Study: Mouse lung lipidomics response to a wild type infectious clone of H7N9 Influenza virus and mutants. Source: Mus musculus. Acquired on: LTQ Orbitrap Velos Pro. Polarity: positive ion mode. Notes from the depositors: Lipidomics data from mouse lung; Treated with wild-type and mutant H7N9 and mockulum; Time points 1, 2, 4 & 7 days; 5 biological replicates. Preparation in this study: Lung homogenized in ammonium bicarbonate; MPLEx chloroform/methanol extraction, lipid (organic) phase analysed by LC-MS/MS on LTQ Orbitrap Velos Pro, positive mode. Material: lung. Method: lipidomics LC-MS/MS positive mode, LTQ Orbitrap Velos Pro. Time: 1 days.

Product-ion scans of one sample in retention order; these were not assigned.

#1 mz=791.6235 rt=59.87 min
mz,intensity
125.0000,4
184.0734,100
185.0770,31
186.0777,22

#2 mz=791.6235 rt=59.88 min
mz,intensity
183.9897,100
184.9740,38
185.9951,25
650.6565,11
747.6106,3
748.5613,10

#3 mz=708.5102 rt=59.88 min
mz,intensity
184.0733,16
185.0770,3
439.2047,5
495.2662,73
551.3285,100
607.3913,58
663.4540,11

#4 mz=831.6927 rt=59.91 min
mz,intensity
183.9923,100
385.2436,8
386.2642,7
446.3259,32
447.3424,32
771.6985,4
772.6121,6
773.6067,4
813.6803,21
831.7051,5

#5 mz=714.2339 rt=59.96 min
mz,intensity
266.2759,47
267.3026,39
283.3016,38
294.2960,62
295.3585,43
309.2588,51
369.2758,43
431.1807,65
695.7407,55
696.7388,100

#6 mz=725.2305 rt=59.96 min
mz,intensity
362.3345,15
364.2710,52
365.3359,42
578.6534,15
600.7894,23
601.6158,100
666.6029,19
680.5427,15
681.5328,45
682.6306,34

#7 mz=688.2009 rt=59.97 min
mz,intensity
149.0450,48
221.0846,37
225.0434,33
343.0162,68
357.0681,43
359.0323,30
360.0295,38
361.0265,100
362.0271,38
363.0243,41

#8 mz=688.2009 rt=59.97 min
mz,intensity
343.0479,16
345.0401,7
357.0709,20
358.0547,9
359.0894,10
429.1007,14
430.1366,25
431.1230,100
432.1267,62
433.1104,83

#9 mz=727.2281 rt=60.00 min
mz,intensity
364.2679,100
365.3293,100
602.6095,38
603.6396,36
629.4467,81
668.6061,43
682.8066,40
683.5591,95
684.5651,77
709.5491,55

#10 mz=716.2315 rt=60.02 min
mz,intensity
184.0270,36
339.3239,46
353.3495,16
364.3116,31
378.2656,100
431.2268,13
575.5885,79
653.3400,23
698.3777,53
699.1040,20

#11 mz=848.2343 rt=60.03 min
mz,intensity
184.0734,14
237.0794,100
311.0982,6
355.0695,3

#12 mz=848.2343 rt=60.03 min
mz,intensity
207.0299,7
237.0643,100
311.0953,14
355.0871,11
371.0955,11
385.1934,7
445.1288,7
459.1316,6
707.6934,19
789.6749,6

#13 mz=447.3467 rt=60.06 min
mz,intensity
85.1189,17
99.1038,16
141.1360,66
148.9976,7
289.0708,100
307.2098,32
431.0469,6

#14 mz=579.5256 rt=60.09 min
mz,intensity
239.2173,42
240.2042,42
247.2224,21
248.2182,22
265.2349,69
266.2360,100
267.2382,36
314.3086,19
321.2844,13
322.3011,21

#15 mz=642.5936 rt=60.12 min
mz,intensity
285.2387,18
309.2662,14
313.1348,13
578.5856,47
579.5201,14
606.5052,13
607.5883,31
624.5853,100
625.5518,23
642.5857,80

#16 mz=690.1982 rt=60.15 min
mz,intensity
149.0450,54
223.0809,42
343.0154,61
344.0154,53
345.0136,80
357.0678,60
359.0651,57
361.0268,92
362.0264,76
363.0250,100

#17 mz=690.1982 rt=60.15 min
mz,intensity
345.0234,11
357.0924,10
358.0706,10
359.0551,14
431.0590,29
432.0553,41
433.0545,100
434.0631,38
435.0475,45
672.7594,12

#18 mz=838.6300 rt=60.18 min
mz,intensity
183.9865,100
652.5906,3
653.6027,74
654.5917,5
777.8468,4
778.5956,28
779.6263,13
780.7026,7
791.5575,4
820.6855,3

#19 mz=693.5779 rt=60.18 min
mz,intensity
184.0731,54
295.1924,15
321.2102,100
339.2203,27
339.2850,14
355.2663,14
377.2351,26
411.2904,13
519.0650,11
633.4731,28

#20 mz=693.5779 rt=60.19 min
mz,intensity
355.2905,5
411.3261,8
434.1439,6
435.1498,5
436.1416,9
437.1469,6
552.6147,6
633.5074,100
648.7036,7
675.6229,17

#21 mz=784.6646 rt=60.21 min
mz,intensity
146.9818,100
184.0732,91
264.2692,6
441.2368,4
579.5339,39
601.5157,42
725.5057,9

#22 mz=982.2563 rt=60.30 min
mz,intensity
265.0057,10
267.0057,31
281.0540,58
297.1304,12
341.0094,52
355.0869,87
371.0839,75
429.1144,62
445.1065,100
519.0986,22

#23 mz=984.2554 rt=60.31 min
mz,intensity
281.0439,68
341.0063,57
355.0237,100
357.0341,33
371.1036,78
372.0500,44
373.0933,38
445.0690,80
446.1228,52
447.2593,46

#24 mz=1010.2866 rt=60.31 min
mz,intensity
266.9935,51
281.0157,80
341.0066,57
355.1428,100
371.1545,97
429.1371,87
445.1814,46
727.5259,48
728.5034,62
992.0767,29

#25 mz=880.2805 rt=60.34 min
mz,intensity
163.0606,4
237.0793,100
238.0797,24
239.0760,23
311.0984,6

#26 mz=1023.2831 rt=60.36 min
mz,intensity
465.3507,28
659.6533,61
697.7067,47
783.4934,31
807.9137,24
833.3606,24
866.0500,25
869.6920,25
1005.2440,27
1005.9178,100

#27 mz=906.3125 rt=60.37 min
mz,intensity
355.0373,14
429.1312,24
590.6091,9
591.4973,12
607.3918,8
824.7358,10
829.1742,100
860.7030,8
887.7155,11
888.9152,8

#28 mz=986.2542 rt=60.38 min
mz,intensity
281.0646,83
282.0698,80
343.0358,74
355.0795,100
357.1378,78
372.1475,88
373.1457,99
446.3218,100
447.1921,82
448.2528,70

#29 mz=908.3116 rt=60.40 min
mz,intensity
355.1944,16
371.0904,15
429.1678,30
430.0871,16
531.5189,15
591.5842,18
830.6299,25
831.3379,100
889.6935,33
890.6649,18

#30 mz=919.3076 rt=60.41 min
mz,intensity
530.3350,49
635.5123,51
682.7269,54
711.3696,100
837.7571,61
859.4518,91
873.8279,51
900.7324,44
902.0830,67
902.8125,60

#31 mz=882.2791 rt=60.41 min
mz,intensity
163.0604,6
237.0794,100
238.0799,46
239.0759,59
240.0772,11
241.0724,3
311.0986,6
312.0983,4
313.0948,5

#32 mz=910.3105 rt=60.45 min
mz,intensity
305.9025,63
577.6973,25
592.5331,28
649.5851,69
650.6448,36
829.0219,21
833.2917,100
846.9108,21
850.6891,44
892.7118,51

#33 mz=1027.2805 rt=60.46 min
mz,intensity
357.8453,46
719.6959,40
770.6476,43
841.9857,39
922.5905,47
953.9874,69
964.8870,45
981.7301,58
992.3627,41
1008.8937,100

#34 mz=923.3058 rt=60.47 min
mz,intensity
311.2422,18
577.3905,18
592.5266,14
671.9373,17
687.5714,13
783.8722,20
809.5519,31
863.5811,24
904.8757,34
905.8915,100

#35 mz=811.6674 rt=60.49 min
mz,intensity
184.0164,81
627.5847,10
628.5646,16
751.5637,67
752.5621,100
753.4653,4
793.6754,22

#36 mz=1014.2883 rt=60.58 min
mz,intensity
281.1026,26
283.0910,25
355.1375,31
357.1105,36
448.0702,17
504.9951,38
810.9320,22
928.1455,17
979.1324,18
996.1039,100

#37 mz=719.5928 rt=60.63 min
mz,intensity
183.9749,100
184.9651,17
479.4119,4
577.8858,5
578.5487,38
659.4922,18
701.6393,8

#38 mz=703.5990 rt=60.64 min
mz,intensity
184.0733,100
339.2894,15
340.2932,16

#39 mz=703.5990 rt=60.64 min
mz,intensity
183.9638,63
339.2502,21
340.2769,26
364.2266,100
365.2457,87
390.2899,15
391.2667,15
643.6003,12
685.5881,63
686.6235,8

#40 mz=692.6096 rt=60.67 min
mz,intensity
100.1127,6
151.1063,6
184.0734,100
303.8284,6
346.0716,6
374.8998,6
633.9641,5
664.7030,7
671.9487,5

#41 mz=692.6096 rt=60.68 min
mz,intensity
183.9920,38
353.1745,28
409.2022,59
529.4744,24
546.5031,90
551.5424,45
629.4759,37
647.5134,71
674.5837,100
675.6083,50

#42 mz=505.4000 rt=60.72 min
mz,intensity
281.1088,24
282.0062,12
283.0268,25
416.9431,16
445.2658,18
447.4093,13
460.3207,33
469.5279,12
487.4228,100
488.3542,15

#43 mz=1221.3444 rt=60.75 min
mz,intensity
701.8409,13
803.0956,14
883.5521,15
884.9056,17
899.4021,12
914.6979,13
1098.3386,13
1186.5743,27
1187.4358,100
1204.1774,18

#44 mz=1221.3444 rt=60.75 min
mz,intensity
281.0578,9
355.0701,19
429.1374,18
430.1108,8
675.4960,9
695.6693,7
911.6431,8
1006.8124,12
1186.3853,100
1203.2488,7

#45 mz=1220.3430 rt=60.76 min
mz,intensity
355.0856,36
429.1413,17
445.0758,10
503.1909,20
1132.1556,12
1160.3469,17
1169.4628,19
1184.2201,30
1185.3043,100
1201.9802,24

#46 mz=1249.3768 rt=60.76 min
mz,intensity
343.1467,31
355.1339,78
371.1590,48
429.2058,89
430.3126,48
431.1777,20
503.2112,20
505.2133,28
1186.2333,36
1187.2024,100

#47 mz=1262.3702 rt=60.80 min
mz,intensity
451.5462,100
563.6292,23
613.4066,11
655.6108,21
753.0515,31
756.0305,42
891.8314,15
917.6759,37
955.8849,55
1079.7133,95

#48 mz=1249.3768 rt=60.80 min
mz,intensity
266.9781,42
280.9294,44
282.0220,39
341.0838,40
355.0421,84
429.0491,89
430.0829,56
445.1674,36
504.0876,65
1186.1868,100

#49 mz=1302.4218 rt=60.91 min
mz,intensity
676.2130,36
811.5452,28
879.4523,29
888.8198,26
943.9543,31
994.9006,100
995.8014,56
1045.8090,25
1070.9559,25
1284.1415,45

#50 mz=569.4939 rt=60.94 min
mz,intensity
177.1758,12
187.1422,7
191.2278,11
215.1322,36
267.1826,87
285.1932,79
303.2618,18
506.4604,7
551.5777,100
552.6529,12

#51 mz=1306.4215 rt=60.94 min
mz,intensity
612.4401,36
751.4700,35
810.6217,100
998.9852,43
1051.0865,50
1075.5903,37
1077.9126,24
1246.3269,42
1276.4199,62
1288.4144,32

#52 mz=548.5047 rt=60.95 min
mz,intensity
419.3630,4
460.9140,5
475.3560,100
530.4102,7
531.3864,24

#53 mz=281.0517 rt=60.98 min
mz,intensity
113.1096,5
125.1205,6
207.1584,8
221.1994,21
235.2080,11
245.2115,22
253.1911,7
262.2819,8
263.1825,100
264.1415,7

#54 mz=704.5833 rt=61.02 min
mz,intensity
407.3315,22
408.3426,28
409.3363,4
410.3817,4
599.5389,4
600.5499,37
670.6194,7
687.9581,7
688.5878,100
689.3712,5

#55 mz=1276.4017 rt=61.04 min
mz,intensity
548.1981,34
571.5555,37
627.6048,38
970.8884,89
1001.1360,41
1095.2921,51
1234.0803,63
1248.6342,32
1259.4147,100
1260.1211,56

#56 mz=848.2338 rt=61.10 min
mz,intensity
207.0128,8
237.0203,100
311.0418,15
340.9875,5
355.0234,13
371.0722,14
429.0481,10
445.0841,13
459.1368,6
533.2028,5

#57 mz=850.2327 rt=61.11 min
mz,intensity
184.0733,4
223.0637,6
237.0795,100
238.0802,24
239.0760,23
311.0984,3

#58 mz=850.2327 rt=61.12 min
mz,intensity
207.0269,8
237.0502,100
238.0597,34
239.0316,28
311.0787,14
355.1099,7
371.0914,9
429.1283,7
445.1863,8
447.1457,8

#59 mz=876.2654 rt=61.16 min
mz,intensity
733.7092,11
734.7219,100
735.7281,30
756.8230,8
799.3146,14
815.7402,8
816.6787,22
817.5601,13
857.7507,17
858.6819,18

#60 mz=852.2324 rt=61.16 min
mz,intensity
184.0733,24
237.0793,100
238.0799,45
239.0760,61
240.0772,12
241.0725,4
311.0977,4
313.0948,4
357.0682,4
668.5942,6

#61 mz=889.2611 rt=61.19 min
mz,intensity
587.4408,19
703.5930,14
704.6361,13
825.7723,13
828.5029,23
829.5815,100
830.5703,16
843.7611,22
870.7694,55
871.7426,25

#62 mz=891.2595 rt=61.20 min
mz,intensity
183.9817,100
591.5461,8
706.7300,14
803.6965,9
827.6724,17
831.5828,13
833.7910,15
845.8121,12
872.6929,9
873.6847,28

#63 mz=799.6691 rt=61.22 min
mz,intensity
183.9857,100
184.8125,4
658.6373,14
781.6992,21

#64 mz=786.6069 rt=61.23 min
mz,intensity
184.0149,100
185.0042,3
602.5609,5
624.6217,61
645.6191,7
725.5939,3
726.5306,37
727.5304,20
767.6901,3
768.6625,8

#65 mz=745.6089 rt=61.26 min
mz,intensity
183.9915,34
184.9470,5
364.3013,5
378.2592,18
379.2355,15
406.3179,7
407.3551,8
603.5735,7
604.5775,100
727.6232,29

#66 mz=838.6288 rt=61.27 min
mz,intensity
184.0037,51
652.6262,4
653.6046,71
654.5956,11
655.6207,4
777.7269,10
778.6394,100
779.6256,36
780.6641,4
791.5757,8

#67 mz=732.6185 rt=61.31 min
mz,intensity
184.0201,51
340.2644,5
364.2653,5
365.2366,9
366.2684,5
392.2852,11
393.2838,20
394.2779,11
591.5873,100
714.6411,10

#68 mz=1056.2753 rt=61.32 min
mz,intensity
281.1357,48
341.0840,52
355.0167,100
356.0431,67
371.0615,86
372.1706,61
429.0908,39
430.0717,38
445.1346,68
446.0933,53

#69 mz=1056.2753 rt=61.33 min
mz,intensity
266.8705,24
281.0285,36
324.9863,19
341.0099,48
355.0070,100
371.0659,87
429.0497,61
445.0807,78
503.0682,14
519.1422,25

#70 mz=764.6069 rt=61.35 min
mz,intensity
184.0040,100
185.0231,26
186.0159,9
623.5692,10
639.6375,8
640.6144,8

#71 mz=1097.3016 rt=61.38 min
mz,intensity
744.8738,33
773.6064,33
847.8247,37
853.8212,100
872.9045,46
962.4512,36
965.9692,55
1036.3920,43
1039.6145,80
1080.0012,69

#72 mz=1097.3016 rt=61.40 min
mz,intensity
835.7235,8
836.6998,6
926.6218,6
1035.1195,7
1036.7867,11
1038.7411,10
1069.7385,7
1079.0470,14
1079.9297,17
1097.3064,100

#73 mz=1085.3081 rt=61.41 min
mz,intensity
281.0273,17
340.9573,10
355.0065,56
371.0146,16
429.0963,42
445.0914,12
503.0850,39
577.0883,10
1037.1663,100
1051.2633,20

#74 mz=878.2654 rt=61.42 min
mz,intensity
104.1067,4
184.0734,55
237.0792,100
281.0497,7
299.0681,5
308.9152,4
311.0990,9
487.7325,4
800.5173,5
867.6391,4

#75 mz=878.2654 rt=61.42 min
mz,intensity
236.9729,17
575.4569,13
736.6484,12
800.3922,11
801.3350,15
818.6177,17
819.5516,17
829.1403,100
859.5989,33
860.7764,40

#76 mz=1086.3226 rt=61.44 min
mz,intensity
355.1701,34
356.1338,16
429.1475,31
431.1565,15
503.2573,20
504.1573,17
505.1130,25
1038.0562,15
1039.2559,100
1053.3522,46

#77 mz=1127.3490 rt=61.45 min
mz,intensity
791.4769,30
804.1976,36
810.8198,40
1055.0745,34
1083.1097,100
1089.7467,35
1096.1592,31
1097.0753,35
1108.7485,42
1109.8446,52

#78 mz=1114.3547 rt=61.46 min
mz,intensity
281.0574,53
355.0898,100
356.0298,47
371.2076,23
429.1217,70
430.1300,37
503.1131,60
504.1028,58
1038.3066,80
1052.2843,55

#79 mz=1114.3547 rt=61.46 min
mz,intensity
281.0380,32
341.0742,16
354.9921,100
371.1763,13
429.0655,73
445.1426,24
503.1797,62
577.1184,15
1037.3593,25
1051.3258,31

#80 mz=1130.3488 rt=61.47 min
mz,intensity
266.7563,17
366.3220,20
380.2096,18
498.5604,23
563.3246,22
699.0023,30
751.6265,20
999.8290,37
1112.4238,100
1113.2343,18

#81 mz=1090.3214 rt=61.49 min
mz,intensity
355.1022,34
356.1772,35
357.1488,29
429.2288,13
430.1783,11
431.0554,23
431.9654,11
1040.5280,25
1041.3217,100
1055.3617,42

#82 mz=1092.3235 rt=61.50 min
mz,intensity
382.1489,74
465.4028,70
584.3902,71
674.7747,70
703.3591,80
793.6853,79
881.9464,100
1062.2791,86

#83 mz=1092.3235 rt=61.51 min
mz,intensity
1043.3718,2
1057.3381,1
1092.3319,100

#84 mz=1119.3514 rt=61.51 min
mz,intensity
355.1622,69
356.2022,47
357.2598,45
430.2195,41
431.2793,32
432.1235,35
504.2712,40
505.2002,46
1042.1769,100
1056.3951,53

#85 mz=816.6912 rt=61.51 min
mz,intensity
125.0000,4
184.0735,100
185.0772,25
186.0779,14

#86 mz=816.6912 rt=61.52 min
mz,intensity
184.0234,100
185.0224,30
186.0214,13
675.5846,3
757.6410,5
773.6364,10
797.7810,7
798.7638,15
816.6864,6

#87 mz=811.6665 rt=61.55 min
mz,intensity
184.0013,54
627.5693,12
628.5688,10
750.8876,5
751.6071,100
752.5454,76
793.7690,11

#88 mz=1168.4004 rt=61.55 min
mz,intensity
429.1674,18
548.5813,21
557.2739,23
582.5331,20
649.6082,19
857.0502,34
994.8694,18
1108.0308,22
1150.0552,100
1151.0544,36

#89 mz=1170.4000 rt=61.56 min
mz,intensity
548.5989,61
687.8037,53
777.9189,69
784.7795,51
822.2317,54
836.7906,93
861.2584,100
1039.2504,44
1109.4457,59
1153.0234,54

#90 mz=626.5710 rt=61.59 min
mz,intensity
313.2250,12
325.2441,8
327.2449,62
339.2731,48
341.2708,11
353.3720,14
591.5771,94
592.2805,4
608.6262,17
609.5601,100

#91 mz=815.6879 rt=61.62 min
mz,intensity
184.0643,100
185.0478,22
186.0652,4
796.7563,9
797.7539,17

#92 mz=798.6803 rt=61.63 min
mz,intensity
183.9836,33
615.6118,3
618.6846,13
636.7032,8
657.5935,71
739.5702,22
755.5549,11
756.6062,3
780.6909,100
781.6783,4

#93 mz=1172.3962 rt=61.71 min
mz,intensity
355.1396,39
429.1628,73
768.9550,38
839.0004,60
985.6349,35
1094.7798,40
1111.2865,45
1126.1426,40
1154.0078,100
1154.9633,33

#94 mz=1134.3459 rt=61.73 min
mz,intensity
504.1992,46
628.7584,100
629.7310,64
647.6691,93
809.7184,40
850.2350,52
1099.4525,44
1115.7220,94
1116.4495,63
1117.0880,85

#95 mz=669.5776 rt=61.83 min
mz,intensity
283.2138,4
311.3811,4
329.3042,5
385.2688,7
441.3892,4
633.7103,8
649.8893,4
650.7520,11
651.6584,100
652.6573,5

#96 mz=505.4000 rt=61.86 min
mz,intensity
281.0432,44
282.1177,32
283.0536,70
343.0573,12
417.0331,51
418.0477,14
447.3419,16
460.3593,24
487.4816,100
488.4260,14

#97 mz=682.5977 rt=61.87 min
mz,intensity
311.2637,20
341.3112,63
342.4023,26
397.3977,18
410.3206,18
551.5946,39
619.4556,22
637.4952,17
664.5242,100
665.6749,29

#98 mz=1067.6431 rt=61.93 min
mz,intensity
99.9398,6
787.3312,22
843.3951,100
899.4578,99
955.5203,84
1011.5825,13

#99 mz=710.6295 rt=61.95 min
mz,intensity
100.1122,100
264.2679,11
495.2663,6
496.2679,15
497.2736,19
552.3329,17
553.3358,28
608.4006,6
609.3973,22
647.4221,7

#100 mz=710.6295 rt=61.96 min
mz,intensity
424.4187,4
586.7345,6
647.5402,6
664.5734,14
665.5089,100
666.3256,4
692.5658,3
